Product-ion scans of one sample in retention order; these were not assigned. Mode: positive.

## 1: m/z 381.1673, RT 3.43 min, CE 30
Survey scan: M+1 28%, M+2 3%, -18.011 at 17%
{"MZ": [381.166, 211.841, 202.156, 132.098, 92.104, 52.070], "int": [100, 17, 16, 15, 49, 14]}

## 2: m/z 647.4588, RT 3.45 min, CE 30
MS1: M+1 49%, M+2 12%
{"MZ": [647.456, 621.097, 441.294, 347.176, 300.135, 207.866, 92.105, 92.100, 57.071], "int": [100, 16, 24, 17, 16, 15, 35, 19, 23]}

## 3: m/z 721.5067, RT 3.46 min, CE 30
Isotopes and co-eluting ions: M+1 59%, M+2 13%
{"MZ": [531.624, 376.230, 289.352, 283.192, 224.232, 92.105, 59.061, 53.036], "int": [16, 15, 14, 16, 15, 30, 100, 10]}

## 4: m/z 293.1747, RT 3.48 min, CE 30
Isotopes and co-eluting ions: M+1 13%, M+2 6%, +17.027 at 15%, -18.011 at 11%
{"MZ": [293.173, 237.113, 209.118, 176.834, 101.060, 99.127, 92.106, 92.101], "int": [100, 20, 29, 17, 22, 19, 34, 33]}

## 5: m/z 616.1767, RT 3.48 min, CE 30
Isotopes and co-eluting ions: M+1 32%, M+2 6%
{"MZ": [616.173, 600.269, 509.595, 429.840, 121.908, 92.103, 69.906], "int": [45, 33, 31, 27, 27, 100, 20]}

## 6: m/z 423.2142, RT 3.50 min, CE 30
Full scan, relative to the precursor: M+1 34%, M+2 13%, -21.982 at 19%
{"MZ": [423.213, 296.280, 98.886, 97.979, 87.941], "int": [100, 44, 45, 47, 50]}

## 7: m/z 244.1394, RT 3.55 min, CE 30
{"MZ": [219.219, 179.076, 161.066, 160.987, 160.045, 142.035, 137.030, 124.024, 119.019, 101.950, 101.009, 98.012, 92.103], "int": [9, 36, 85, 12, 12, 54, 30, 10, 100, 17, 30, 7, 13]}

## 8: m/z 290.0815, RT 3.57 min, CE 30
{"MZ": [248.033, 246.019, 242.803, 218.054, 217.764, 205.987, 187.977, 185.116, 169.085, 166.049, 92.105, 65.960], "int": [9, 11, 4, 4, 4, 100, 27, 5, 10, 4, 4, 3]}

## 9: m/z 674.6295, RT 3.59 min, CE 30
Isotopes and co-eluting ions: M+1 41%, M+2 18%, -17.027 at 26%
{"MZ": [657.602, 367.178, 306.307, 274.086, 203.942, 175.817, 92.104, 60.063, 59.019, 58.973], "int": [100, 77, 70, 66, 69, 64, 74, 51, 50, 49]}

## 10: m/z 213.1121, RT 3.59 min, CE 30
{"MZ": [168.002, 151.022, 139.054, 109.101, 108.919, 88.112, 81.070], "int": [100, 84, 83, 84, 77, 94, 80]}

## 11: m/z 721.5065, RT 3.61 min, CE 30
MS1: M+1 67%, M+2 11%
{"MZ": [272.010, 142.037, 130.054, 110.921, 105.005, 104.018, 92.102, 61.919, 59.061, 56.974], "int": [21, 25, 18, 21, 19, 17, 72, 17, 100, 16]}

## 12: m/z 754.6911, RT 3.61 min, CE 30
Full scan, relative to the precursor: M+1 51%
{"MZ": [591.339, 514.131, 184.074, 175.894, 92.103], "int": [52, 48, 43, 45, 100]}

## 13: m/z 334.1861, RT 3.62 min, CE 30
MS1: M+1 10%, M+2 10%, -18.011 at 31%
{"MZ": [311.212, 105.873, 97.065, 92.101, 50.069], "int": [100, 89, 94, 81, 68]}

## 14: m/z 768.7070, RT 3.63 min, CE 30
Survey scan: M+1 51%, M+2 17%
{"MZ": [523.474, 184.073, 109.101, 95.086, 85.102, 57.071], "int": [92, 100, 83, 65, 72, 42]}

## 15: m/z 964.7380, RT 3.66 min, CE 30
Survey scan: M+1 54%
{"MZ": [696.985, 471.792, 408.458, 189.163, 177.163, 173.131, 135.955, 101.085, 92.104, 79.037], "int": [49, 43, 43, 43, 100, 38, 40, 37, 56, 44]}

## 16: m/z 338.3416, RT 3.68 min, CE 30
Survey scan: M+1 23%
{"MZ": [338.340, 330.392, 260.933, 256.263, 149.132, 121.101, 111.118, 107.086, 97.102, 95.086, 92.103, 83.086, 81.070, 69.071], "int": [100, 19, 18, 56, 20, 21, 22, 19, 35, 23, 24, 35, 25, 32]}

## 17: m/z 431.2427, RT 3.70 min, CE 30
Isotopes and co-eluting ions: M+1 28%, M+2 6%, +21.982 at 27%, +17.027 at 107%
{"MZ": [209.116, 191.107, 161.095, 135.080, 99.052, 92.102, 59.061], "int": [48, 13, 16, 100, 9, 19, 13]}

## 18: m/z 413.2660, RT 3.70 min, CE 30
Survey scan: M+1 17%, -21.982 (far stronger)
{"MZ": [413.265, 233.242, 191.106, 173.842, 163.798, 92.107, 92.101, 77.050, 71.976, 59.061, 54.955], "int": [55, 40, 100, 34, 33, 61, 85, 31, 28, 49, 30]}

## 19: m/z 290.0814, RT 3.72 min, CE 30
{"MZ": [248.036, 246.019, 205.988, 187.977, 172.991, 169.967, 169.086, 163.976, 156.904, 146.911, 97.873, 92.104, 86.001], "int": [7, 12, 100, 22, 4, 4, 10, 4, 3, 3, 3, 12, 3]}

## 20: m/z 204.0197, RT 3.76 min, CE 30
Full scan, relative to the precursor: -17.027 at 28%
{"MZ": [187.977, 120.020, 92.106, 92.101, 83.939], "int": [73, 69, 56, 100, 44]}

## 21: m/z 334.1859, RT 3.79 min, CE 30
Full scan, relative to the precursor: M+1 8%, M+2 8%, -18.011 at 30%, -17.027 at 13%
{"MZ": [315.452, 196.760, 184.509, 113.060, 110.575, 92.105, 70.789, 66.498, 61.244, 60.521, 54.244, 53.888, 51.931], "int": [36, 31, 33, 34, 34, 100, 27, 32, 29, 27, 29, 31, 29]}

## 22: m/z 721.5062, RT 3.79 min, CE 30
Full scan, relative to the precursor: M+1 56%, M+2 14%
{"MZ": [483.811, 453.126, 321.749, 208.090, 182.061, 137.987, 59.061], "int": [37, 37, 36, 33, 30, 36, 100]}

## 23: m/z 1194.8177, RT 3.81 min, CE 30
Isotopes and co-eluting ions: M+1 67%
{"MZ": [676.916, 382.556, 347.220, 169.428, 104.444], "int": [99, 100, 87, 85, 85]}

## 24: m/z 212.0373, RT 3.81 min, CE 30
{"MZ": [173.788, 117.998, 78.020, 60.034], "int": [100, 96, 97, 89]}

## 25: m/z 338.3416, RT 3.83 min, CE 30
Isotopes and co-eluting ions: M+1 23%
{"MZ": [338.341, 256.263, 223.204, 181.104, 163.148, 149.132, 142.993, 127.939, 114.092, 97.102, 95.086, 92.103, 83.086, 81.071, 69.071, 57.071], "int": [100, 49, 15, 15, 17, 25, 17, 15, 17, 48, 22, 30, 47, 21, 16, 31]}

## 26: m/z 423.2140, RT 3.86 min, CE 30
{"MZ": [423.211, 303.697, 150.864, 96.005, 92.106], "int": [100, 73, 69, 70, 60]}

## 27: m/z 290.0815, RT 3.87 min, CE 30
{"MZ": [248.034, 246.019, 227.128, 205.988, 187.977, 172.990, 169.966, 169.086, 145.967, 59.982], "int": [7, 13, 3, 100, 24, 3, 4, 10, 3, 2]}

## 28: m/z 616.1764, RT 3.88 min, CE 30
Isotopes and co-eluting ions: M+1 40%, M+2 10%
{"MZ": [616.170, 563.100, 557.164, 83.096, 76.044], "int": [100, 95, 95, 74, 77]}

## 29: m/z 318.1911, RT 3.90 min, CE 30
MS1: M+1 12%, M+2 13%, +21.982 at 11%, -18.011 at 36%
{"MZ": [141.886, 119.865, 113.990, 92.104, 91.979], "int": [69, 65, 70, 100, 67]}

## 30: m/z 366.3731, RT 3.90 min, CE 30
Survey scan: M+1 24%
{"MZ": [366.371, 310.242, 284.294, 226.824, 92.103, 86.041, 82.921], "int": [89, 47, 100, 37, 53, 42, 41]}

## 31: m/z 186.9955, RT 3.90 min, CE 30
{"MZ": [163.977, 145.967, 104.993, 98.984, 78.042, 53.960], "int": [60, 61, 100, 25, 13, 15]}

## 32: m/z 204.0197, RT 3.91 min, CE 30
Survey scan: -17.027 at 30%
{"MZ": [187.977, 151.176, 92.102], "int": [100, 33, 72]}

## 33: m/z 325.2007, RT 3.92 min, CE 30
{"MZ": [284.295, 242.277, 135.080, 123.081, 109.858], "int": [100, 12, 13, 14, 12]}

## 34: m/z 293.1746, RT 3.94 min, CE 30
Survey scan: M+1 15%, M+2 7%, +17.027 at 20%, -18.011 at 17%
{"MZ": [293.173, 149.024, 123.080, 101.060, 95.991, 92.101, 50.962], "int": [100, 37, 20, 26, 19, 23, 15]}

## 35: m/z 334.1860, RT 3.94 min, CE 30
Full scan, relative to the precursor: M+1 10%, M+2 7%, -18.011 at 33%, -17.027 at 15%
{"MZ": [271.190, 68.963, 65.007, 64.982], "int": [100, 94, 86, 88]}

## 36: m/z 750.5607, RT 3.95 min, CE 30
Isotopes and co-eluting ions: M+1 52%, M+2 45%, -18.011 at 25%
{"MZ": [652.594, 459.699, 290.144, 164.000, 147.095, 99.116, 97.927, 88.113], "int": [19, 20, 21, 21, 22, 18, 18, 100]}

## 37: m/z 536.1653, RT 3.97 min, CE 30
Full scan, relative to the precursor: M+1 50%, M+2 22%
{"MZ": [299.062, 281.705, 175.023, 167.054, 92.106, 52.972], "int": [100, 47, 47, 49, 56, 35]}

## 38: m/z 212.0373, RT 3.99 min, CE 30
{"MZ": [169.990, 146.975, 73.010], "int": [59, 100, 37]}

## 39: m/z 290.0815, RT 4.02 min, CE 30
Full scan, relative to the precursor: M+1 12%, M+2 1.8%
{"MZ": [287.726, 248.034, 246.019, 242.249, 227.127, 205.987, 187.977, 169.967, 169.086, 163.977, 145.967, 127.075, 101.060, 92.102, 66.988, 60.030], "int": [2, 6, 13, 2, 2, 100, 23, 2, 7, 3, 3, 3, 2, 6, 1, 2]}

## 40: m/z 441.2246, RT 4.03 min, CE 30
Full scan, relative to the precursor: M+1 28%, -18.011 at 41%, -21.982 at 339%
{"MZ": [441.229, 439.116, 416.095, 333.878, 267.191, 92.103, 59.061], "int": [100, 25, 22, 22, 20, 80, 16]}

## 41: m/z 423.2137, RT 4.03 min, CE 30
{"MZ": [423.211, 335.767, 309.580, 142.588, 103.365, 91.465, 87.241, 86.898, 59.307, 51.164, 50.188], "int": [100, 51, 49, 48, 46, 50, 40, 39, 44, 39, 40]}

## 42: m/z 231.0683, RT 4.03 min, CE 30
{"MZ": [206.990, 188.065, 188.007, 177.880, 171.025, 125.096, 93.126, 92.103], "int": [71, 53, 49, 48, 45, 84, 45, 100]}

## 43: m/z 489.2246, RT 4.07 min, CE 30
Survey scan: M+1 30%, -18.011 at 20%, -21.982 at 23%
{"MZ": [489.223, 358.117, 353.689, 92.102, 91.013, 59.061], "int": [100, 32, 35, 58, 29, 32]}

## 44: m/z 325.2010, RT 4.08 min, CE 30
{"MZ": [284.294, 270.199, 242.902, 205.077, 111.090], "int": [100, 14, 14, 11, 12]}

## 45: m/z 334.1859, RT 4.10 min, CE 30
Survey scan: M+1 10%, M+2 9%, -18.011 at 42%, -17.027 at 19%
{"MZ": [319.156, 92.107, 92.102, 76.057], "int": [35, 33, 100, 32]}

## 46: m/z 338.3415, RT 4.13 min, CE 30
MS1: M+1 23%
{"MZ": [338.341, 256.262, 223.279, 125.133, 97.102, 92.105, 88.075, 85.073, 83.086, 81.071, 71.086, 69.940, 61.083, 57.071], "int": [100, 46, 16, 18, 28, 23, 23, 15, 30, 18, 17, 16, 13, 30]}

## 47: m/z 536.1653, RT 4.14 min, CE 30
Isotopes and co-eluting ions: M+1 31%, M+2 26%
{"MZ": [365.006, 299.909, 299.062, 282.144, 167.056, 145.004, 77.957, 64.047, 59.061, 56.990], "int": [47, 48, 100, 47, 57, 51, 45, 39, 42, 42]}

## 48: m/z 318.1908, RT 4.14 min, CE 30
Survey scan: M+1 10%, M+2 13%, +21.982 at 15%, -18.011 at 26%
{"MZ": [313.188, 145.603, 74.266, 65.714, 59.216, 55.190, 54.241], "int": [100, 94, 85, 84, 77, 95, 95]}

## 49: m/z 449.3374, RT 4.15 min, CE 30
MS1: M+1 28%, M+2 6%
{"MZ": [215.595, 209.118, 73.223, 67.264, 59.433, 59.061], "int": [6, 8, 6, 6, 6, 100]}

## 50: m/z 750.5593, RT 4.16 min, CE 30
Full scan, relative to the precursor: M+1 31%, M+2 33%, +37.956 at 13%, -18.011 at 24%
{"MZ": [689.446, 577.095, 274.270, 263.282, 108.028, 88.113], "int": [25, 26, 22, 31, 24, 100]}

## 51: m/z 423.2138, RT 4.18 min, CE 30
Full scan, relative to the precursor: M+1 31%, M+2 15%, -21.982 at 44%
{"MZ": [423.210, 242.834, 125.871, 102.110], "int": [100, 62, 53, 53]}

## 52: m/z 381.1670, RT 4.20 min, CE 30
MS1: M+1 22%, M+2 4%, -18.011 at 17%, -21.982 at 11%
{"MZ": [381.165, 345.288, 336.890, 92.105], "int": [100, 30, 29, 41]}

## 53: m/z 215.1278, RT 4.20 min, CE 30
{"MZ": [210.090, 123.081, 115.889, 109.102, 95.086], "int": [100, 98, 97, 87, 97]}

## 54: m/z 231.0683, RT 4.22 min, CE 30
{"MZ": [206.990, 146.975, 111.045, 92.103], "int": [89, 70, 57, 100]}

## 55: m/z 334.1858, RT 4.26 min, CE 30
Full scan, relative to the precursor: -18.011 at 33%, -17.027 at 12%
{"MZ": [208.159, 152.160, 114.887, 92.106, 92.101, 74.045], "int": [59, 60, 53, 100, 81, 55]}

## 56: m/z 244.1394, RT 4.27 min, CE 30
{"MZ": [179.076, 161.066, 142.035, 137.030, 119.019, 101.009, 92.101], "int": [48, 100, 63, 17, 100, 26, 11]}

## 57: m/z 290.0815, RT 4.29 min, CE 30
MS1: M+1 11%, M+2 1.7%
{"MZ": [248.036, 246.019, 228.008, 227.127, 205.988, 187.977, 169.966, 169.086, 165.805, 163.977, 145.966, 127.076, 92.107, 92.101, 59.894, 55.899], "int": [7, 12, 2, 2, 100, 23, 3, 7, 2, 4, 3, 2, 3, 3, 1, 1]}

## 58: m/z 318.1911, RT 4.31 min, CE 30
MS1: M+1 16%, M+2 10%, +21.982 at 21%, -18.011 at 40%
{"MZ": [211.920, 97.066, 79.959, 57.973, 51.070], "int": [77, 100, 79, 75, 72]}

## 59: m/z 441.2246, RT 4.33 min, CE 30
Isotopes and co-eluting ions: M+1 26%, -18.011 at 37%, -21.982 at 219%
{"MZ": [441.229, 310.085, 92.106, 92.100], "int": [100, 23, 45, 44]}

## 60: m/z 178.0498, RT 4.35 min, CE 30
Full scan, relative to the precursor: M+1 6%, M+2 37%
{"MZ": [153.966, 118.123, 92.100], "int": [55, 53, 100]}

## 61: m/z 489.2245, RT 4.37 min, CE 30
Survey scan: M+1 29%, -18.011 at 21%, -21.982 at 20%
{"MZ": [489.223, 138.631, 92.104, 77.701, 76.652, 73.715, 64.544, 63.647, 59.061], "int": [100, 28, 43, 23, 22, 21, 24, 20, 45]}

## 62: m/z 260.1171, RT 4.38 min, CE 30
{"MZ": [177.043, 176.983, 175.064, 158.972, 158.012, 153.967, 135.956, 135.033, 134.997, 117.022, 116.986, 114.983, 98.976, 92.105, 82.034, 64.032], "int": [11, 71, 8, 44, 14, 6, 11, 21, 10, 15, 43, 21, 100, 6, 6, 5]}

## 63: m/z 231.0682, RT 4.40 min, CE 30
{"MZ": [207.279, 145.455, 136.604, 93.652, 84.642, 83.086, 80.282, 71.286, 65.895, 59.499, 59.436, 50.944], "int": [94, 76, 87, 82, 81, 95, 100, 83, 73, 64, 82, 65]}

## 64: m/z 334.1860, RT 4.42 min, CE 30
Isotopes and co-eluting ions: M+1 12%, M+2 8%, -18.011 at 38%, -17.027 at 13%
{"MZ": [310.336, 169.529, 166.388, 116.185, 92.105, 54.025], "int": [61, 42, 48, 50, 100, 36]}

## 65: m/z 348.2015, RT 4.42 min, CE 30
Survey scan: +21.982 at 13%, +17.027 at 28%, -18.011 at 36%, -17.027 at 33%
{"MZ": [242.804, 169.086, 108.668, 84.951], "int": [80, 100, 80, 73]}

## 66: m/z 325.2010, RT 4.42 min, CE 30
{"MZ": [284.294, 142.329, 75.855, 59.099], "int": [100, 18, 14, 14]}

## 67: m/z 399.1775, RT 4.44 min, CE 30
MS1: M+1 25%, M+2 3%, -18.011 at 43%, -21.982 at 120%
{"MZ": [399.176, 386.775, 203.199, 185.026, 92.103, 77.934, 77.917, 59.061], "int": [100, 13, 13, 11, 18, 10, 9, 22]}

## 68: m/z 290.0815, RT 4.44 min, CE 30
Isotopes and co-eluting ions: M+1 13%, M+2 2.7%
{"MZ": [248.035, 246.020, 228.008, 205.988, 187.977, 172.989, 169.966, 169.086, 163.977, 145.966, 127.076, 110.989, 107.084, 101.060, 92.103, 75.017], "int": [8, 11, 2, 100, 22, 2, 2, 5, 4, 4, 2, 1, 1, 2, 3, 1]}

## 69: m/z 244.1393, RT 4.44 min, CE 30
{"MZ": [202.096, 179.957, 179.076, 161.066, 160.046, 142.035, 137.030, 119.960, 119.019, 101.950, 101.009], "int": [7, 9, 46, 97, 13, 63, 25, 9, 100, 18, 33]}

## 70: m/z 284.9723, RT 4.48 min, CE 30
{"MZ": [277.246, 174.124, 139.026, 120.966], "int": [72, 79, 69, 100]}

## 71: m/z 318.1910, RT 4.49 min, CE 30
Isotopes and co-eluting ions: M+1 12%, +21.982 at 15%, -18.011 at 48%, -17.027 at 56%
{"MZ": [136.001, 99.044, 92.103, 90.897, 86.079, 70.977, 63.029], "int": [87, 70, 90, 72, 100, 73, 72]}

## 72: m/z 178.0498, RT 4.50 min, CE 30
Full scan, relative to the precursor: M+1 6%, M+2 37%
{"MZ": [118.123, 92.105, 70.970], "int": [92, 100, 65]}

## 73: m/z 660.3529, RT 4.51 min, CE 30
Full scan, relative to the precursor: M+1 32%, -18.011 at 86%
{"MZ": [351.732, 331.317, 325.180, 262.068, 221.824, 150.888, 135.080, 92.105, 74.104], "int": [43, 41, 47, 41, 36, 42, 100, 53, 32]}

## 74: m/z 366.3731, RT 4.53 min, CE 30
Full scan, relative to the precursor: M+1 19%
{"MZ": [366.371, 284.294, 92.104, 59.938, 59.071], "int": [58, 100, 44, 31, 28]}

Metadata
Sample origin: Homo sapiens
MS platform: Thermo Q Exactive Orbitrap
Extract: MeOH:MeCN:H2O (5:3:2)
Material: cultured CD34+-derived reticulocytes
Method: lipidomics, positive mode
Dataset: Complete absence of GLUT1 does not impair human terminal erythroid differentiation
